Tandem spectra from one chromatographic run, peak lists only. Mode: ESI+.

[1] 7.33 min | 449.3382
m/z 59.062, 60 | 162.949, 2 | 419.312, 13 | 419.805, 6 | 419.825, 2 | 449.336, 100

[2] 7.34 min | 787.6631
m/z 184.073, 100 | 185.077, 9 | 646.570, 4 | 646.599, 4 | 769.637, 3

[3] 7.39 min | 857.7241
m/z 184.071, 16 | 799.661, 100

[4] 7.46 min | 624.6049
m/z 59.061, 11 | 221.084, 1 | 277.216, 1 | 301.140, 1 | 310.307, 1 | 327.249, 1 | 435.342, 1 | 463.376, 1 | 491.421, 1 | 509.428, 1 | 509.457, 11 | 509.512, 2 | 548.533, 4 | 566.556, 6 | 575.536, 6 | 589.513, 1 | 589.534, 2 | 589.578, 1 | 607.451, 1 | 607.497, 3 | 607.524, 3 | 624.604, 100

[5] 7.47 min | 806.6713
m/z 184.072, 17 | 390.277, 17 | 393.294, 3 | 413.306, 4 | 414.306, 6 | 415.316, 5 | 417.337, 40 | 540.343, 4 | 665.587, 40 | 748.624, 100 | 788.597, 3

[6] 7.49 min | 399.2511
m/z 59.061, 5 | 101.095, 4 | 163.141, 1 | 175.006, 1 | 175.023, 3 | 199.070, 22 | 199.081, 3 | 255.190, 5 | 299.164, 17 | 317.110, 13 | 338.978, 24 | 381.317, 15 | 399.246, 100

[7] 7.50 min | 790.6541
m/z 184.073, 36 | 264.267, 4 | 605.552, 100 | 610.594, 3 | 732.560, 3

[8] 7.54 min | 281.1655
m/z 121.027, 3 | 122.031, 6 | 123.030, 4 | 149.023, 59 | 150.025, 89 | 150.859, 2 | 151.027, 100 | 205.091, 4 | 206.088, 11 | 207.091, 19 | 239.153, 4 | 281.167, 25

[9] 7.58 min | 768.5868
m/z 341.304, 2 | 363.295, 1 | 364.260, 5 | 377.305, 5 | 378.288, 1 | 379.319, 1 | 391.319, 6 | 392.280, 1 | 392.301, 2 | 405.334, 17 | 406.297, 1 | 500.310, 1 | 609.558, 1 | 627.539, 34 | 653.518, 1 | 653.544, 2 | 653.583, 1 | 725.507, 1 | 750.596, 1 | 766.144, 1 | 768.583, 100

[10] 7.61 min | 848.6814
m/z 184.072, 17 | 707.598, 21 | 789.678, 2 | 790.632, 100

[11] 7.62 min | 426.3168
m/z 57.072, 1 | 83.087, 1 | 86.097, 1 | 104.105, 1 | 118.922, 1 | 136.928, 2 | 162.946, 21 | 184.071, 4 | 222.018, 5 | 222.029, 1 | 240.022, 1 | 240.036, 1 | 264.267, 15 | 265.268, 3 | 265.279, 3 | 285.192, 1 | 294.194, 1 | 307.199, 1 | 374.363, 1 | 374.403, 1 | 404.315, 2 | 404.327, 3 | 405.829, 1 | 417.319, 14 | 417.815, 8 | 417.836, 1 | 426.320, 100

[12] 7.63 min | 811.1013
m/z 146.981, 3 | 184.073, 47 | 626.582, 17 | 627.590, 46 | 628.594, 36 | 630.619, 4 | 631.627, 4 | 648.620, 4 | 649.641, 11 | 652.601, 7 | 670.586, 4 | 750.580, 18 | 751.581, 68 | 752.584, 100 | 776.598, 13 | 787.673, 57 | 809.084, 3

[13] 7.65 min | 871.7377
m/z 184.073, 15 | 813.684, 100 | 814.690, 2 | 871.739, 16

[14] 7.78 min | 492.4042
m/z 60.084, 4 | 101.108, 5 | 102.127, 100 | 149.020, 5 | 167.038, 3 | 197.122, 2 | 251.040, 3 | 251.052, 5 | 307.112, 11 | 363.174, 21 | 391.278, 3 | 397.085, 2 | 410.424, 4 | 410.442, 5 | 411.083, 7 | 419.227, 10 | 419.251, 9 | 475.183, 2 | 475.305, 33 | 492.403, 47

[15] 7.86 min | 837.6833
m/z 184.074, 2 | 651.544, 1 | 652.540, 14 | 653.537, 1 | 653.566, 2 | 654.560, 1 | 654.612, 5 | 696.640, 1 | 777.602, 1 | 778.607, 14 | 819.670, 1 | 834.962, 1 | 835.034, 1 | 837.674, 100

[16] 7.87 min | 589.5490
m/z 313.273, 14 | 314.277, 30 | 315.280, 38 | 316.282, 21 | 552.503, 5 | 553.509, 4 | 554.513, 100 | 572.516, 6 | 589.548, 48

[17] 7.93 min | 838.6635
m/z 184.072, 8 | 264.270, 1 | 265.270, 1 | 640.625, 1 | 653.550, 38 | 654.551, 1 | 656.634, 1 | 657.635, 1 | 658.640, 4 | 676.651, 1 | 697.609, 6 | 779.613, 2 | 820.693, 14 | 838.667, 100

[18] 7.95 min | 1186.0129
m/z 591.496, 33 | 616.566, 3 | 617.511, 100 | 1186.027, 50

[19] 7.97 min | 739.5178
m/z 59.063, 4 | 119.027, 2 | 184.074, 14 | 301.145, 2 | 313.271, 3 | 393.243, 3 | 413.259, 2 | 417.325, 2 | 439.337, 2 | 440.339, 4 | 465.343, 2 | 465.365, 2 | 466.360, 9 | 466.378, 2 | 467.368, 6 | 468.377, 8 | 493.419, 2 | 550.488, 11 | 556.492, 2 | 581.546, 5 | 598.506, 2 | 618.522, 2 | 624.505, 18 | 624.540, 2 | 624.563, 2 | 638.608, 4 | 641.597, 2 | 680.505, 2 | 681.492, 3 | 704.586, 3 | 721.639, 2 | 722.483, 6 | 722.511, 2 | 722.613, 2 | 722.674, 2 | 739.515, 100

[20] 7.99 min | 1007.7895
m/z 413.265, 72 | 617.511, 100 | 1007.787, 87

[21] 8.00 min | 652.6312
m/z 59.062, 1 | 250.254, 1 | 251.241, 1 | 268.264, 3 | 286.276, 4 | 304.279, 1 | 353.275, 1 | 355.285, 1 | 407.322, 1 | 537.496, 20 | 554.502, 1 | 616.628, 1 | 634.616, 11 | 635.604, 1 | 650.460, 1 | 650.558, 1 | 652.625, 100

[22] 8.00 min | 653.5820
m/z 59.062, 44 | 250.254, 8 | 251.235, 6 | 268.255, 4 | 268.263, 8 | 269.269, 8 | 286.277, 17 | 287.276, 10 | 304.294, 5 | 311.237, 9 | 329.243, 5 | 407.312, 4 | 538.506, 100 | 576.566, 5 | 617.585, 4 | 621.585, 5 | 635.545, 8 | 635.615, 74 | 636.493, 4 | 636.561, 6 | 636.594, 7 | 651.495, 13

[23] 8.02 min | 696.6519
m/z 184.070, 3 | 311.235, 2 | 369.355, 3 | 579.516, 3 | 579.546, 3 | 580.530, 5 | 581.542, 100 | 598.474, 3 | 638.600, 4 | 661.581, 4 | 679.459, 7

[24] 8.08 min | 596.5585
m/z 249.250, 2 | 254.286, 2 | 263.233, 8 | 266.276, 3 | 284.292, 9 | 302.303, 9 | 311.255, 7 | 312.326, 10 | 313.273, 19 | 337.270, 34 | 337.299, 2 | 339.280, 5 | 339.302, 5 | 560.569, 7 | 561.532, 96 | 566.402, 6 | 566.915, 6 | 578.218, 3 | 578.586, 100 | 579.535, 44 | 579.569, 4

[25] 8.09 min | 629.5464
m/z 163.153, 4 | 173.124, 2 | 175.148, 2 | 229.189, 3 | 252.270, 8 | 253.271, 5 | 262.255, 16 | 263.254, 16 | 264.268, 74 | 265.274, 56 | 269.228, 4 | 280.265, 5 | 281.261, 3 | 282.283, 10 | 283.281, 9 | 287.238, 9 | 295.239, 6 | 313.254, 15 | 387.288, 17 | 389.295, 7 | 599.594, 8 | 611.539, 21 | 611.589, 30 | 627.589, 5 | 629.544, 100

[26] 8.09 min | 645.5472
m/z 71.085, 1 | 89.060, 1 | 133.084, 1 | 202.161, 1 | 221.144, 2 | 259.244, 2 | 264.276, 1 | 269.229, 4 | 287.239, 14 | 341.299, 25 | 361.272, 10 | 362.274, 1 | 387.280, 1 | 387.296, 4 | 388.286, 2 | 459.297, 1 | 460.273, 2 | 460.298, 4 | 506.494, 4 | 627.527, 4 | 628.581, 5 | 628.602, 10 | 645.539, 100

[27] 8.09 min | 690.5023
m/z 145.100, 2 | 184.073, 34 | 296.248, 4 | 297.237, 1 | 297.256, 4 | 313.256, 2 | 314.255, 4 | 315.258, 9 | 341.303, 7 | 342.289, 1 | 342.309, 17 | 343.313, 8 | 387.282, 2 | 387.304, 1 | 388.289, 9 | 389.283, 4 | 389.302, 5 | 413.289, 1 | 575.501, 50 | 575.526, 10 | 655.541, 5 | 655.565, 11 | 673.459, 6 | 673.495, 11 | 673.566, 46 | 690.503, 100

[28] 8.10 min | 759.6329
m/z 184.071, 8 | 279.270, 5 | 336.328, 5 | 339.288, 21 | 340.292, 16 | 364.260, 35 | 365.264, 24 | 367.320, 25 | 368.325, 40 | 369.336, 18 | 370.338, 21 | 390.276, 10 | 391.281, 7 | 392.292, 18 | 393.295, 18 | 395.352, 61 | 396.352, 100 | 397.344, 4 | 420.322, 12 | 421.312, 6 | 421.329, 5 | 493.342, 4 | 519.366, 8 | 617.603, 4 | 618.592, 71 | 619.594, 5 | 741.590, 11

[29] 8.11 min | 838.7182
m/z 653.548, 7 | 654.615, 10 | 655.618, 48 | 778.608, 11 | 779.611, 100

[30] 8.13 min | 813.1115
m/z 125.002, 2 | 184.072, 100 | 207.997, 3 | 341.305, 7 | 627.541, 8 | 628.535, 53 | 633.636, 3 | 650.639, 5 | 651.672, 4 | 778.621, 4 | 795.625, 4 | 795.677, 7 | 811.151, 2

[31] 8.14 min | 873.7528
m/z 184.073, 15 | 815.699, 100 | 873.741, 24

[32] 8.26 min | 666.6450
m/z 551.503, 100 | 648.633, 2 | 666.636, 10

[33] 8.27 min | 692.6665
m/z 59.062, 3 | 301.141, 7 | 302.145, 5 | 413.265, 15 | 414.269, 23 | 577.518, 100 | 657.581, 2 | 675.497, 5 | 675.586, 4 | 692.658, 41

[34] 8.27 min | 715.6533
m/z 59.063, 6 | 184.073, 19 | 185.074, 1 | 288.234, 2 | 313.265, 1 | 314.270, 1 | 324.348, 1 | 339.273, 1 | 341.306, 3 | 342.295, 1 | 342.302, 2 | 342.314, 2 | 393.238, 1 | 413.311, 4 | 437.194, 3 | 445.200, 1 | 445.225, 2 | 575.534, 1 | 600.500, 11 | 600.527, 6 | 617.515, 2 | 670.608, 2 | 680.556, 2 | 698.470, 9 | 698.557, 3 | 698.578, 5 | 713.226, 1 | 715.648, 100

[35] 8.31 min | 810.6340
m/z 184.072, 3 | 264.269, 1 | 391.318, 1 | 392.291, 8 | 419.352, 20 | 466.331, 1 | 542.360, 2 | 625.515, 2 | 630.620, 1 | 632.669, 1 | 669.622, 11 | 751.526, 1 | 792.665, 5 | 810.629, 100

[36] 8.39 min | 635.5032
m/z 57.074, 1 | 59.063, 1 | 207.209, 1 | 250.251, 2 | 251.255, 3 | 262.255, 2 | 263.249, 1 | 263.273, 1 | 264.271, 3 | 265.268, 2 | 268.267, 7 | 269.264, 4 | 280.267, 2 | 286.277, 3 | 363.292, 1 | 520.406, 2 | 537.483, 2 | 537.524, 20 | 585.529, 2 | 599.588, 4 | 599.624, 4 | 617.597, 30 | 617.646, 1 | 617.666, 2 | 618.424, 5 | 635.501, 100

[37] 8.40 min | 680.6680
m/z 59.063, 19 | 264.269, 2 | 439.202, 1 | 495.267, 4 | 551.328, 5 | 565.518, 5 | 586.602, 1 | 604.600, 7 | 607.392, 7 | 622.613, 2 | 663.452, 24 | 664.458, 1 | 678.507, 1 | 680.665, 100

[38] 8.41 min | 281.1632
m/z 121.029, 4 | 122.032, 4 | 123.033, 3 | 149.022, 55 | 150.026, 63 | 151.028, 100 | 205.087, 3 | 206.091, 7 | 207.091, 16 | 281.163, 22

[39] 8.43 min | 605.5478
m/z 252.268, 9 | 253.272, 7 | 264.269, 100 | 265.272, 87 | 282.279, 14 | 283.282, 12 | 340.355, 3 | 341.361, 3 | 575.597, 8 | 587.597, 40 | 603.674, 3

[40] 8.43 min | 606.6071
m/z 252.266, 2 | 253.270, 1 | 254.277, 1 | 264.269, 13 | 265.271, 19 | 266.275, 8 | 268.298, 2 | 282.279, 2 | 283.284, 3 | 284.293, 1 | 341.359, 1 | 341.371, 1 | 576.599, 1 | 588.601, 8 | 589.591, 1 | 606.607, 100

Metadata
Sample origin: Mus musculus
Treatment: BSA (control)
Method: QTOF positive mode
Genotype: RAGE knockout
Material: macrophages
Title: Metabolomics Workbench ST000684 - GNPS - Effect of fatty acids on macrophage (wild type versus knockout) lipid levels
